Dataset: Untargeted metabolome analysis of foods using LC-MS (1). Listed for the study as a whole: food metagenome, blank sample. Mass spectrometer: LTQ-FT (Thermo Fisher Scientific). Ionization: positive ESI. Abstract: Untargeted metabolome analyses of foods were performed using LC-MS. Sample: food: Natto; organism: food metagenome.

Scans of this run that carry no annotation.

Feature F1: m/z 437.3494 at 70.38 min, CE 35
420.399 [100]
419.402 [21]
403.410 [2]
402.470 [2]
395.361 [1]
378.399 [21]
359.437 [3]
321.288 [2]
307.334 [7]
306.178 [1]
289.235 [1]
283.300 [3]
265.321 [2]
245.221 [1]
209.120 [2]
175.138 [5]
158.929 [1]
158.023 [11]

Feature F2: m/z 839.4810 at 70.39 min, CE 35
822.566 [32]
821.920 [33]
810.450 [47]
794.330 [21]
774.896 [58]
765.074 [51]
718.412 [100]
649.458 [66]
634.714 [26]
632.397 [22]
623.308 [25]
599.302 [77]
458.995 [55]
442.083 [49]
424.089 [56]
392.367 [27]

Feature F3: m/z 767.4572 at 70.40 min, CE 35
752.992 [94]
713.445 [24]
701.096 [26]
690.825 [58]
682.849 [100]
680.543 [71]
668.358 [46]
637.563 [43]
622.600 [32]
616.961 [54]
581.459 [50]
580.481 [19]
560.876 [26]
525.444 [10]
509.949 [44]
343.340 [40]

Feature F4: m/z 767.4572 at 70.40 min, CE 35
751.435 [6]
733.548 [41]
719.672 [5]
664.076 [8]
652.743 [12]
651.528 [8]
635.944 [16]
633.358 [25]
620.358 [14]
618.246 [5]
604.735 [4]
583.605 [9]
557.353 [100]
525.423 [11]
508.425 [13]
505.400 [6]
442.071 [8]
429.041 [12]

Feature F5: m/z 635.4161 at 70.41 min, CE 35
617.165 [100]
599.167 [11]
591.474 [14]
584.826 [8]
581.747 [21]
577.048 [12]
572.706 [7]
571.358 [7]
559.549 [7]
553.238 [13]
512.920 [19]
492.442 [6]
473.462 [7]
467.250 [23]
455.652 [12]
451.500 [11]
392.263 [9]
256.068 [9]

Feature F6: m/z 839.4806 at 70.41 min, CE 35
822.414 [61]
796.325 [14]
780.170 [24]
743.630 [61]
741.086 [24]
718.890 [30]
708.267 [14]
692.772 [29]
685.060 [31]
652.598 [62]
640.628 [19]
606.560 [55]
593.514 [19]
548.310 [58]
529.324 [100]

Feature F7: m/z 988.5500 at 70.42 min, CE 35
970.581 [23]
950.807 [21]
947.562 [19]
945.139 [100]
929.911 [58]
927.542 [28]
917.851 [33]
912.598 [10]
867.225 [9]
854.588 [28]
718.983 [22]
708.293 [8]
637.000 [21]
559.739 [40]
464.182 [6]
448.012 [8]
286.133 [17]

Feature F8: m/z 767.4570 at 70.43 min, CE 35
749.311 [65]
736.529 [12]
724.774 [14]
708.483 [8]
684.565 [17]
650.536 [5]
634.632 [12]
599.625 [20]
569.039 [12]
481.329 [20]
441.412 [100]
423.208 [26]
257.224 [8]

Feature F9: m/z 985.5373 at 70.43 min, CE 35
940.712 [100]
839.295 [78]
787.358 [44]
766.152 [83]
629.638 [23]
613.776 [28]
301.168 [57]

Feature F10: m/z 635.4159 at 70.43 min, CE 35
617.773 [38]
603.272 [20]
591.450 [20]
577.823 [100]
562.054 [50]
551.372 [58]
535.472 [24]
530.962 [37]
504.895 [59]
494.421 [31]
492.584 [28]
487.402 [27]
438.465 [30]
425.209 [38]
389.391 [55]
376.445 [44]
369.946 [44]
215.986 [29]

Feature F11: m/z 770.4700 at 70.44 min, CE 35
761.140 [36]
757.721 [100]
752.141 [53]
723.084 [45]
710.602 [32]
681.643 [18]
680.562 [29]
654.852 [22]
638.037 [46]
608.219 [31]
587.424 [57]
558.534 [71]
557.385 [37]
534.350 [35]
526.174 [34]
506.206 [31]
504.564 [53]
258.054 [19]

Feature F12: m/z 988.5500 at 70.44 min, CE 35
970.224 [47]
949.927 [94]
931.676 [57]
897.746 [16]
887.155 [30]
877.917 [24]
873.676 [26]
858.250 [43]
824.320 [37]
807.418 [100]
795.403 [47]
775.778 [37]
758.059 [17]
754.422 [23]
730.963 [58]
694.363 [28]
639.889 [22]
442.680 [15]

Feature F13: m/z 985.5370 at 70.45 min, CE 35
975.759 [82]
966.649 [37]
909.702 [89]
871.897 [100]
855.473 [33]
785.390 [62]
770.248 [39]
765.615 [46]
751.564 [41]
750.870 [27]
653.628 [18]
621.228 [23]
561.437 [49]
418.480 [38]

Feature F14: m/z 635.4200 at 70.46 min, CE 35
619.605 [40]
618.084 [88]
614.286 [57]
603.674 [100]
547.481 [28]
545.616 [24]
532.418 [29]
529.069 [97]
513.436 [41]
496.074 [55]
480.553 [36]
476.541 [23]
431.427 [37]
429.334 [25]
407.339 [23]
395.346 [40]
386.364 [26]
373.309 [77]

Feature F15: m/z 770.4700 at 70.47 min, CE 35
761.024 [54]
751.808 [30]
723.277 [63]
721.799 [42]
714.594 [80]
713.890 [33]
675.755 [36]
639.228 [50]
624.856 [46]
602.576 [52]
558.531 [35]
557.386 [31]
526.569 [56]
498.367 [31]
457.275 [45]
404.047 [72]
358.356 [100]
272.221 [46]

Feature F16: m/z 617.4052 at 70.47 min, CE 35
605.905 [7]
599.364 [100]
598.096 [3]
594.382 [7]
585.259 [43]
584.411 [4]
581.585 [13]
569.299 [3]
566.815 [6]
486.373 [7]
453.473 [3]
423.478 [27]
386.188 [5]
340.303 [3]
300.140 [3]
263.184 [5]
245.230 [4]
186.989 [6]

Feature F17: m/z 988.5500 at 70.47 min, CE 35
973.666 [33]
941.403 [17]
875.691 [26]
870.447 [14]
831.092 [100]
807.874 [10]
755.548 [23]
729.247 [20]
723.568 [20]
668.601 [8]
632.050 [20]
621.478 [38]
618.924 [17]
609.863 [7]
597.012 [12]
550.636 [12]
379.090 [9]

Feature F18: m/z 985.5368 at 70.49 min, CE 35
967.681 [49]
958.639 [55]
943.936 [32]
938.951 [21]
925.186 [36]
922.211 [62]
906.783 [87]
854.295 [26]
819.405 [65]
725.524 [24]
705.662 [41]
617.460 [32]
615.828 [25]
607.505 [32]
599.337 [89]
464.424 [31]
441.316 [100]
434.957 [47]

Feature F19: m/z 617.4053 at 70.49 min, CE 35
608.056 [6]
599.804 [9]
599.140 [100]
585.437 [68]
584.460 [43]
581.497 [12]
570.673 [6]
517.945 [7]
490.839 [27]
489.468 [7]
470.518 [6]
453.398 [16]
423.344 [8]
421.463 [8]
400.777 [12]
325.286 [8]
277.098 [11]
217.050 [14]

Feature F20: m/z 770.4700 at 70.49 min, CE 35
736.257 [100]
668.944 [66]
639.632 [72]
617.960 [79]
495.345 [32]
447.051 [46]
442.510 [18]
245.744 [24]

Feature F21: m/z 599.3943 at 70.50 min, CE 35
581.378 [100]
563.631 [5]
546.716 [5]
441.668 [13]
441.058 [13]
423.401 [47]
421.519 [5]
419.203 [5]
405.499 [29]
379.181 [7]
365.217 [8]
362.978 [4]
351.184 [6]
267.064 [4]
247.075 [4]
231.194 [4]
217.189 [5]
201.191 [4]

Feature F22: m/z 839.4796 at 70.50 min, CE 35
826.407 [40]
823.652 [48]
822.731 [60]
821.505 [44]
797.203 [43]
796.378 [80]
770.243 [45]
758.162 [33]
709.291 [39]
657.538 [82]
652.710 [48]
607.497 [34]
596.188 [71]
557.940 [74]
515.172 [43]
418.190 [100]
396.899 [36]
274.243 [39]

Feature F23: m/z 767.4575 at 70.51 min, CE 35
750.946 [23]
749.822 [100]
739.431 [66]
678.397 [22]
617.233 [50]
600.437 [76]
599.212 [35]
594.632 [33]
582.145 [34]
568.380 [26]
524.566 [27]
442.543 [30]
441.274 [67]
429.062 [31]
424.270 [36]
417.296 [32]
400.160 [28]
317.976 [28]

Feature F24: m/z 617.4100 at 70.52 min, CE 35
609.014 [13]
604.887 [13]
599.484 [77]
598.822 [25]
596.043 [15]
586.864 [10]
585.348 [100]
584.098 [18]
572.585 [8]
567.941 [13]
520.092 [7]
515.447 [5]
502.267 [5]
486.307 [17]
423.419 [6]
372.016 [15]
300.155 [5]
244.924 [8]

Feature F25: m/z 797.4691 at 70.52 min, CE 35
760.408 [82]
734.880 [19]
732.398 [19]
684.680 [16]
635.350 [22]
617.409 [25]
615.850 [27]
599.266 [100]
581.373 [63]
498.845 [15]
473.243 [11]
454.266 [24]
443.074 [12]
441.171 [39]
423.376 [12]
405.436 [13]
365.308 [10]
325.381 [15]

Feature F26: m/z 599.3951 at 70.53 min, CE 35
581.455 [100]
563.343 [7]
553.305 [5]
520.834 [3]
503.889 [5]
470.005 [3]
441.245 [28]
435.284 [3]
423.516 [45]
421.859 [6]
405.465 [20]
393.360 [5]
365.257 [7]
361.287 [4]
351.283 [6]
247.140 [5]
227.222 [6]
215.204 [7]

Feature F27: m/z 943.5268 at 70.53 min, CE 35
921.943 [51]
891.145 [39]
878.679 [69]
873.664 [11]
853.919 [100]
851.338 [12]
836.711 [18]
828.007 [18]
798.268 [45]
797.096 [32]
782.226 [12]
700.190 [24]
683.727 [14]
650.545 [36]
624.367 [47]
554.008 [35]
442.458 [9]

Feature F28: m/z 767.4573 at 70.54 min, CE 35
750.566 [30]
749.761 [63]
729.016 [29]
702.379 [43]
680.350 [100]
636.571 [38]
632.943 [20]
609.183 [43]
599.298 [22]
582.158 [27]
524.450 [30]
521.338 [34]
489.592 [32]
488.882 [38]
469.660 [25]
442.375 [36]
424.281 [38]
313.315 [34]

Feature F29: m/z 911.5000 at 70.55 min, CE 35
883.376 [35]
876.335 [20]
867.459 [35]
855.458 [100]
844.938 [42]
840.811 [34]
814.624 [30]
810.171 [22]
798.190 [40]
794.736 [39]
728.813 [29]
705.086 [22]
681.470 [61]
669.824 [22]
621.591 [22]
562.317 [47]
558.373 [48]
556.239 [21]

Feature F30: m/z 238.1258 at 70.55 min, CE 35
223.058 [43]
220.111 [100]
209.115 [2]
207.967 [2]
205.967 [3]
203.097 [2]
194.060 [11]
179.038 [4]
178.112 [4]
177.133 [2]
176.142 [6]
172.114 [2]
164.081 [4]
161.079 [4]
154.051 [4]
126.005 [1]
120.994 [2]
99.900 [2]

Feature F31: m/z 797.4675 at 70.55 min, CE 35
788.375 [17]
784.296 [12]
780.472 [14]
779.054 [100]
752.734 [8]
745.195 [10]
696.243 [18]
617.486 [9]
599.442 [99]
597.770 [11]
581.636 [20]
558.351 [12]
441.271 [70]
423.380 [48]
419.730 [10]
405.261 [9]
365.361 [17]
246.920 [8]

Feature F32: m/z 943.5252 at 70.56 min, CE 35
867.976 [83]
854.019 [64]
846.431 [91]
829.243 [73]
824.111 [50]
819.479 [73]
811.418 [34]
758.278 [39]
745.829 [77]
733.473 [34]
718.521 [94]
710.675 [41]
676.615 [100]
659.825 [60]
611.361 [34]
475.147 [40]
433.771 [79]
428.171 [88]

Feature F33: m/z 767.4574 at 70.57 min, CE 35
751.531 [27]
750.344 [100]
739.762 [30]
731.122 [51]
708.241 [26]
706.785 [19]
681.677 [19]
664.618 [23]
660.035 [22]
655.195 [33]
636.230 [55]
622.622 [20]
600.420 [27]
581.359 [34]
563.668 [25]
509.128 [37]
442.359 [54]
441.347 [40]

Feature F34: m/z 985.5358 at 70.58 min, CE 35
967.287 [16]
950.503 [7]
948.908 [6]
944.598 [7]
846.397 [7]
805.631 [8]
804.641 [12]
797.246 [99]
773.478 [7]
629.369 [6]
617.550 [7]
616.935 [37]
599.379 [100]
581.591 [27]
509.124 [6]
441.420 [33]
423.467 [22]
365.188 [8]

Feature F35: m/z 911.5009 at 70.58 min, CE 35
862.384 [19]
796.464 [39]
730.655 [68]
704.339 [44]
680.458 [12]
648.344 [100]
600.911 [34]
485.453 [21]
332.413 [22]

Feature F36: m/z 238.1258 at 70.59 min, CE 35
223.044 [39]
220.075 [100]
206.176 [2]
205.115 [2]
194.123 [8]
192.002 [2]
182.010 [2]
179.077 [4]
178.126 [3]
177.171 [3]
176.042 [4]
164.145 [4]
161.025 [3]
154.155 [3]
139.961 [2]
126.074 [2]
121.054 [3]
100.058 [2]

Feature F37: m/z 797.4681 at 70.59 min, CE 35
779.180 [5]
766.731 [2]
763.674 [3]
722.966 [22]
659.883 [6]
652.518 [7]
648.375 [6]
616.789 [26]
599.910 [11]
599.306 [100]
581.687 [7]
580.576 [6]
546.059 [2]
469.437 [2]
441.289 [24]
423.320 [40]
263.312 [5]
247.071 [2]

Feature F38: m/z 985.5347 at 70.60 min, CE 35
968.675 [100]
958.543 [41]
950.283 [46]
903.703 [82]
854.630 [33]
827.852 [86]
797.339 [20]
616.966 [35]
599.411 [14]
594.060 [30]
441.366 [55]
439.186 [16]
321.149 [54]
318.939 [24]

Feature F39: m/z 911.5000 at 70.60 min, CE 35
898.947 [13]
897.703 [24]
893.724 [21]
892.396 [23]
874.556 [14]
856.611 [54]
772.541 [100]
748.553 [19]
739.377 [21]
728.919 [15]
691.507 [17]
672.989 [26]
653.890 [13]
626.274 [21]
597.671 [28]
586.587 [12]
581.527 [13]
350.202 [22]

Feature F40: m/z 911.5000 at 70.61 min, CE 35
899.707 [64]
894.644 [89]
888.244 [30]
882.789 [99]
876.368 [23]
856.853 [41]
796.082 [19]
793.457 [24]
778.083 [51]
772.206 [38]
756.310 [14]
731.299 [31]
703.262 [35]
646.411 [100]
621.860 [23]
588.111 [19]
371.757 [32]
262.271 [31]

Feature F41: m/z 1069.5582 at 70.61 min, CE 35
1051.597 [22]
1038.413 [78]
1015.343 [48]
996.636 [54]
979.454 [41]
920.754 [25]
917.127 [27]
846.893 [19]
796.856 [100]
791.620 [43]
735.128 [35]
728.335 [25]
640.392 [25]
637.470 [29]
636.026 [65]
524.685 [42]
375.196 [26]
368.333 [38]

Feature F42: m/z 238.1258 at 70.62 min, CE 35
223.027 [46]
220.100 [100]
209.019 [2]
208.088 [3]
206.203 [4]
194.097 [12]
190.180 [2]
179.108 [3]
178.001 [4]
177.033 [2]
176.096 [7]
164.048 [3]
163.030 [2]
160.857 [3]
154.086 [3]
136.961 [3]
121.140 [2]
99.906 [3]

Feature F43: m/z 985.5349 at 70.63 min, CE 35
968.849 [15]
967.556 [31]
948.722 [22]
932.629 [100]
906.606 [48]
839.096 [15]
821.008 [25]
798.203 [49]
797.303 [44]
775.374 [59]
774.516 [30]
758.281 [18]
684.748 [14]
680.781 [100]
634.975 [38]
599.283 [66]
581.666 [43]
333.198 [14]

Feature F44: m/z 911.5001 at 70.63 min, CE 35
896.379 [41]
894.672 [64]
889.684 [100]
882.789 [86]
873.803 [21]
846.630 [38]
838.455 [24]
757.557 [37]
750.699 [57]
726.086 [28]
704.875 [39]
668.547 [18]
653.166 [16]
651.684 [17]
650.448 [21]
555.998 [17]
540.125 [22]
465.369 [22]

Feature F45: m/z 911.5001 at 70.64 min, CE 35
874.681 [40]
857.613 [100]
832.319 [48]
779.033 [19]
759.676 [27]
711.978 [19]
635.466 [21]
568.681 [28]
548.085 [36]
530.621 [11]
481.719 [35]
415.165 [19]
364.896 [11]

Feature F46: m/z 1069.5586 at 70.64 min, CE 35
1057.507 [93]
1051.167 [100]
1045.608 [24]
1041.904 [52]
1024.692 [37]
1005.365 [14]
956.629 [70]
954.265 [21]
951.496 [24]
946.737 [20]
928.994 [80]
920.833 [24]
907.911 [16]
796.475 [45]
735.708 [28]
687.672 [18]
654.615 [75]
434.316 [31]

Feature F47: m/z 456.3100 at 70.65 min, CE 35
446.391 [1]
438.272 [96]
424.201 [1]
410.261 [29]
339.349 [100]
313.277 [30]

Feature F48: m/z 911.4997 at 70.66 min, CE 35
895.169 [32]
886.798 [35]
882.531 [100]
879.994 [9]
849.009 [61]
841.860 [8]
837.593 [8]
826.119 [43]
823.263 [13]
737.102 [13]
736.441 [19]
716.320 [17]
645.430 [19]
642.220 [17]
635.958 [8]
626.565 [14]
524.258 [11]
497.870 [10]

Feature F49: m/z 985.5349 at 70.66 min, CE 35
969.798 [39]
900.436 [46]
885.586 [41]
881.811 [47]
872.749 [54]
855.062 [28]
844.845 [32]
820.779 [48]
766.031 [44]
683.266 [20]
679.104 [23]
617.982 [35]
600.238 [32]
599.169 [95]
509.314 [23]
485.417 [23]
456.489 [100]
441.459 [54]

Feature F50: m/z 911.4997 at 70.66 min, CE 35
896.536 [34]
895.505 [100]
873.159 [17]
871.330 [44]
869.766 [19]
847.633 [18]
842.653 [22]
832.328 [26]
780.669 [19]
775.829 [18]
754.898 [19]
708.457 [36]
700.670 [39]
666.603 [38]
596.115 [23]
511.369 [21]
510.234 [44]
294.688 [27]

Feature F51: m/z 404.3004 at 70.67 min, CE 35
395.221 [1]
386.293 [100]
368.353 [57]
355.175 [1]
350.270 [6]
281.270 [1]

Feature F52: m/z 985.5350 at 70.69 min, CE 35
898.464 [50]
885.429 [31]
874.304 [10]
873.379 [16]
871.002 [82]
851.209 [17]
825.820 [19]
799.692 [22]
777.607 [11]
733.773 [28]
618.631 [100]
460.446 [26]

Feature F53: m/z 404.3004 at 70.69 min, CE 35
386.296 [100]
368.263 [46]
350.309 [8]
299.104 [2]
281.249 [2]
263.268 [1]

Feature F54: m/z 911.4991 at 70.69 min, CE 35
895.754 [18]
894.934 [48]
839.874 [100]
828.580 [20]
822.413 [80]
819.376 [85]
779.786 [63]
771.124 [87]
768.997 [37]
722.770 [25]
685.287 [71]
671.373 [38]
511.336 [41]
510.230 [75]
465.279 [25]
393.294 [13]

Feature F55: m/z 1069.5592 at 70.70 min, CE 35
1063.923 [66]
1050.741 [23]
971.246 [100]
934.516 [57]
912.881 [55]
855.530 [40]
357.768 [20]

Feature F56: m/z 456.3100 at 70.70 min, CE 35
438.303 [87]
410.241 [25]
339.215 [100]
313.301 [29]

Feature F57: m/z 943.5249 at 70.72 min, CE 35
907.847 [34]
899.765 [29]
891.875 [100]
852.642 [25]
816.776 [33]
797.242 [14]
762.880 [31]
656.348 [20]
638.640 [54]
599.353 [57]
446.740 [10]
441.288 [29]

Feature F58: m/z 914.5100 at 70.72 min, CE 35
898.979 [100]
896.676 [14]
895.889 [43]
890.904 [58]
882.397 [16]
880.415 [16]
867.665 [29]
860.827 [60]
839.402 [24]
823.231 [23]
787.601 [17]
773.804 [18]
771.114 [16]
769.891 [26]
734.511 [24]
722.503 [20]
642.639 [21]
466.077 [20]

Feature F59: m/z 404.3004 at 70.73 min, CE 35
387.284 [100]
369.409 [51]
368.691 [3]
356.222 [2]
351.328 [4]
282.244 [2]

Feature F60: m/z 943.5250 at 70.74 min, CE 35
925.023 [42]
880.783 [100]
870.560 [49]
869.190 [29]
856.063 [41]
853.367 [79]
813.558 [61]
797.447 [80]
795.347 [32]
781.281 [44]
767.153 [33]
698.538 [30]
643.248 [52]
617.356 [46]
599.777 [28]
583.716 [45]
581.282 [30]
553.316 [29]

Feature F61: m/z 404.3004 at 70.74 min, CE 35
387.244 [100]
369.298 [64]
351.287 [6]
338.258 [1]
282.138 [1]

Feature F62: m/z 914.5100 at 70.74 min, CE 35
906.006 [87]
897.565 [100]
896.499 [90]
892.687 [57]
878.549 [32]
855.351 [57]
801.754 [49]
770.555 [78]
739.528 [28]
731.368 [69]
715.145 [41]
671.502 [95]
633.478 [66]
624.326 [77]
590.350 [32]
555.453 [71]
421.246 [26]
325.907 [78]

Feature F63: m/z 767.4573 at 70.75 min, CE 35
734.658 [11]
681.252 [12]
656.041 [6]
654.257 [11]
646.314 [10]
624.275 [9]
619.529 [5]
617.913 [20]
599.332 [7]
583.353 [11]
582.296 [20]
557.327 [100]
510.525 [11]
507.533 [8]
469.279 [10]
465.159 [11]
424.104 [8]
365.134 [5]

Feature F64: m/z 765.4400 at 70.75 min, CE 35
748.632 [88]
747.535 [100]
717.416 [80]
698.852 [80]
686.225 [34]
676.620 [43]
675.229 [43]
648.180 [40]
646.685 [40]
634.269 [39]
632.305 [100]
615.243 [35]
597.612 [37]
573.434 [46]
499.840 [56]
497.574 [44]
400.469 [50]
381.725 [37]

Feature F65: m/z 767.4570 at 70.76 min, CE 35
737.582 [25]
736.066 [95]
734.488 [20]
724.668 [100]
714.852 [29]
708.748 [26]
705.127 [25]
663.538 [36]
662.282 [43]
644.473 [27]
636.130 [36]
628.638 [43]
618.342 [20]
599.683 [33]
581.419 [43]
553.358 [19]
513.596 [19]
245.175 [21]

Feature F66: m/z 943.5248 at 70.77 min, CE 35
924.702 [61]
916.691 [72]
889.448 [38]
857.314 [58]
852.803 [87]
818.224 [51]
797.184 [100]
796.497 [43]
793.261 [40]
781.686 [37]
778.247 [75]
770.922 [42]
740.511 [49]
668.773 [36]
603.198 [36]
599.364 [46]
480.306 [43]
441.376 [45]

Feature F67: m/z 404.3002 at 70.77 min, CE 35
387.201 [100]
369.243 [48]
356.147 [1]
351.299 [4]

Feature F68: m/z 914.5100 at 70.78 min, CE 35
896.779 [100]
889.251 [29]
870.625 [8]
858.661 [10]
843.760 [52]
834.237 [14]
824.108 [35]
805.046 [11]
801.664 [19]
797.404 [10]
782.871 [10]
744.532 [14]
693.762 [22]
644.643 [9]
635.476 [22]
583.325 [23]
446.399 [19]
420.362 [21]

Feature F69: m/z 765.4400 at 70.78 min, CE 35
748.262 [35]
747.464 [80]
736.084 [78]
731.358 [28]
648.195 [100]
646.540 [52]
614.365 [95]
597.251 [60]
577.194 [46]
563.333 [20]
535.593 [58]
493.539 [73]
479.952 [80]
409.489 [38]
383.319 [23]
341.293 [54]
300.217 [34]
249.717 [41]

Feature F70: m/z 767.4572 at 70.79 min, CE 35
758.438 [33]
749.431 [73]
731.683 [23]
723.114 [78]
710.294 [30]
699.367 [59]
696.234 [50]
684.866 [47]
670.658 [45]
669.220 [34]
654.551 [100]
652.652 [26]
646.517 [30]
602.614 [49]
581.340 [42]
567.498 [25]
523.336 [27]
513.672 [35]

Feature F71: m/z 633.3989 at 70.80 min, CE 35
615.362 [100]
610.841 [61]
606.754 [55]
588.020 [25]
586.789 [17]
573.537 [21]
562.621 [36]
544.817 [56]
524.897 [49]
515.466 [17]
487.266 [15]
474.403 [28]
456.231 [14]
429.356 [20]
407.159 [22]
355.405 [19]
326.227 [22]
245.272 [25]

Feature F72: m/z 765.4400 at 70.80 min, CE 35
747.625 [61]
735.139 [19]
706.961 [9]
651.100 [25]
635.108 [100]
600.499 [23]
595.231 [18]
485.230 [11]
456.985 [21]
441.391 [8]
433.322 [7]
336.126 [9]

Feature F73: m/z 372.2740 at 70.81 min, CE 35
354.234 [100]
336.299 [1]

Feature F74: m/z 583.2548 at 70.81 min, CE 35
568.341 [7]
567.330 [12]
566.314 [9]
565.296 [100]
556.588 [5]
555.380 [9]
512.089 [5]
511.383 [5]
510.454 [10]
509.327 [12]
458.290 [24]
404.386 [5]
403.264 [5]
402.253 [53]
366.370 [4]
356.369 [4]
342.248 [9]
304.196 [9]
